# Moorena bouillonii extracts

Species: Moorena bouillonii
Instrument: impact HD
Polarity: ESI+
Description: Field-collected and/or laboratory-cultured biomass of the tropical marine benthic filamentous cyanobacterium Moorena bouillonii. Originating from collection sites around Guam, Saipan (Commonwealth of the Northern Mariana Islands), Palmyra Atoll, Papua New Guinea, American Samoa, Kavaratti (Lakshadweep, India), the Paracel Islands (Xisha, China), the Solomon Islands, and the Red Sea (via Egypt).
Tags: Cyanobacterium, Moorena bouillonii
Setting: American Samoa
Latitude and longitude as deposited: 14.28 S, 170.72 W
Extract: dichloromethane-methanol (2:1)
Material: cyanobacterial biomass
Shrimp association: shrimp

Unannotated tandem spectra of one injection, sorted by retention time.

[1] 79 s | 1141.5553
peak_mz,rel. int.
349.1779,40
663.3242,40
765.3715,119
793.3715,106
1016.5117,53
1044.5012,47
1113.5593,309
1114.5634,206
1115.5638,93
1141.5557,999

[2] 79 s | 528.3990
peak_mz,rel. int.
86.0653,529
156.1154,381
200.1463,964
201.1502,143
228.1426,999
229.1473,143
230.1473,33
301.2378,43
404.2387,35
470.2842,27

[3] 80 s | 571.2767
peak_mz,rel. int.
172.0921,230
317.1209,143
321.1821,999
322.1813,180
349.1761,618
350.1794,166
383.1789,186
418.2409,358
419.2399,142
497.2182,267

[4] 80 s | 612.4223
peak_mz,rel. int.
84.9966,353
86.0650,121
156.1159,184
171.0804,311
199.0779,429
200.0801,71
284.1733,141
312.1699,999
313.1725,181
314.1708,42

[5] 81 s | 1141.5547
peak_mz,rel. int.
349.1780,59
765.3762,94
766.3838,68
793.3717,110
794.3695,55
1044.4991,62
1113.5604,338
1114.5610,249
1115.5641,64
1141.5557,999

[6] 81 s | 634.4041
peak_mz,rel. int.
156.1175,39
210.1305,103
232.1162,65
239.0739,529
240.0756,85
352.1637,642
353.1660,96
479.2680,285
480.2752,93
634.4052,999

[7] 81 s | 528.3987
peak_mz,rel. int.
86.0653,575
87.0691,34
156.1163,288
200.1460,999
201.1495,132
228.1430,919
229.1458,183
230.1474,29
301.2343,55
404.2346,55

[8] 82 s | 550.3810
peak_mz,rel. int.
155.0443,332
156.1154,91
168.0782,210
250.1273,474
251.0701,125
268.1373,451
269.1404,128
395.2444,209
436.3119,99
550.3814,999

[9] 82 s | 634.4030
peak_mz,rel. int.
156.1152,43
210.1323,140
232.1165,86
239.0734,719
240.0775,75
352.1638,600
353.1679,117
479.2667,233
480.2730,78
634.4046,999

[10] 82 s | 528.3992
peak_mz,rel. int.
86.0651,447
156.1155,310
157.1188,62
200.1459,839
201.1503,131
228.1431,999
229.1460,101
230.1496,25
301.2374,34
468.2673,44

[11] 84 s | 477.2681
peak_mz,rel. int.
98.9470,6
184.0224,6
325.1512,7
341.1745,285
342.1789,62
343.1916,34
477.2683,999

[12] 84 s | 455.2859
peak_mz,rel. int.
79.0221,154
107.0570,125
135.0557,551
136.0514,575
168.0810,999
185.1088,341
287.1629,115
319.1905,806
320.1949,184
321.2042,205

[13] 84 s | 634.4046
peak_mz,rel. int.
124.9948,43
210.1315,75
232.1154,72
239.0734,573
240.0792,76
352.1635,550
353.1664,123
479.2685,247
480.2717,90
634.4037,999

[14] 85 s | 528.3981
peak_mz,rel. int.
86.0645,380
156.1153,396
200.1456,819
201.1511,88
228.1433,999
229.1471,149
301.2408,46
404.2368,49
406.2475,94
468.2710,55

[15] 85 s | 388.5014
peak_mz,rel. int.
149.0022,156
177.0711,86
213.0850,68
246.0257,367
247.0324,87
254.2328,101
263.1480,999
264.1519,165
290.2335,185
329.0786,97

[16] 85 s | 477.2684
peak_mz,rel. int.
184.0209,6
198.0418,7
325.1422,11
341.1733,323
342.1761,59
343.1882,33
477.2678,999

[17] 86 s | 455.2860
peak_mz,rel. int.
79.0223,196
95.0199,134
107.0570,143
135.0554,554
136.0510,644
168.0800,999
185.1096,369
319.1918,871
320.1945,212
321.2057,175

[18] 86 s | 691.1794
peak_mz,rel. int.
86.0653,125
198.0396,922
200.0196,242
211.0362,724
215.0676,999
216.0704,115
239.0329,407
435.1104,151
453.1242,270
691.1792,218

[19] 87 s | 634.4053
peak_mz,rel. int.
156.1145,35
210.1306,82
232.1165,76
239.0740,512
240.0760,66
352.1635,567
353.1684,77
479.2690,256
480.2719,90
634.4041,999

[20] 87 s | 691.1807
peak_mz,rel. int.
193.0242,151
198.0399,999
199.0424,130
200.0194,286
211.0361,818
215.0675,948
239.0332,387
435.1102,138
453.1236,276
691.1801,206

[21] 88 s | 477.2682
peak_mz,rel. int.
100.0834,15
168.0807,13
180.0272,18
198.0389,38
246.0228,14
325.1388,10
341.1742,254
342.1796,48
343.1899,26
477.2682,999

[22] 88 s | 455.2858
peak_mz,rel. int.
79.0223,153
107.0573,85
135.0556,410
136.0516,478
168.0809,999
169.0849,130
185.1087,320
319.1907,573
320.1938,210
321.2073,120

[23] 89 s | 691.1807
peak_mz,rel. int.
86.0654,153
193.0244,162
198.0397,999
200.0195,289
211.0359,855
215.0675,977
239.0327,388
435.1095,131
453.1237,238
691.1796,189

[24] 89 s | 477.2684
peak_mz,rel. int.
100.0825,21
180.0276,14
198.0397,58
212.0551,8
325.1405,15
341.1749,163
342.1754,40
343.1905,28
435.2194,8
477.2678,999

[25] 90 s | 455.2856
peak_mz,rel. int.
79.0223,98
95.0195,95
109.0734,114
135.0554,269
136.0514,304
168.0807,999
169.0842,105
185.1086,137
319.1906,322
320.1942,99

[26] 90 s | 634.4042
peak_mz,rel. int.
124.9957,49
210.1320,103
232.1127,89
239.0736,636
240.0771,80
352.1641,674
353.1681,109
479.2693,273
480.2695,70
634.4034,999

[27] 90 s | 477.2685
peak_mz,rel. int.
100.0833,18
180.0269,19
198.0400,62
212.0558,8
325.1423,22
327.1566,9
341.1740,137
342.1762,34
343.1877,29
477.2686,999

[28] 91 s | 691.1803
peak_mz,rel. int.
86.0653,109
193.0241,136
198.0397,999
200.0192,286
211.0360,869
215.0676,992
239.0333,407
435.1092,138
453.1251,238
691.1799,212

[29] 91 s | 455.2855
peak_mz,rel. int.
79.0215,93
95.0192,97
109.0727,125
135.0553,136
136.0513,247
168.0804,999
169.0830,107
185.1084,118
319.1910,233
320.1931,75

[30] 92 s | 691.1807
peak_mz,rel. int.
86.0658,172
193.0238,174
198.0400,999
199.0423,147
200.0195,260
211.0362,862
215.0675,993
239.0330,396
453.1251,235
691.1819,170
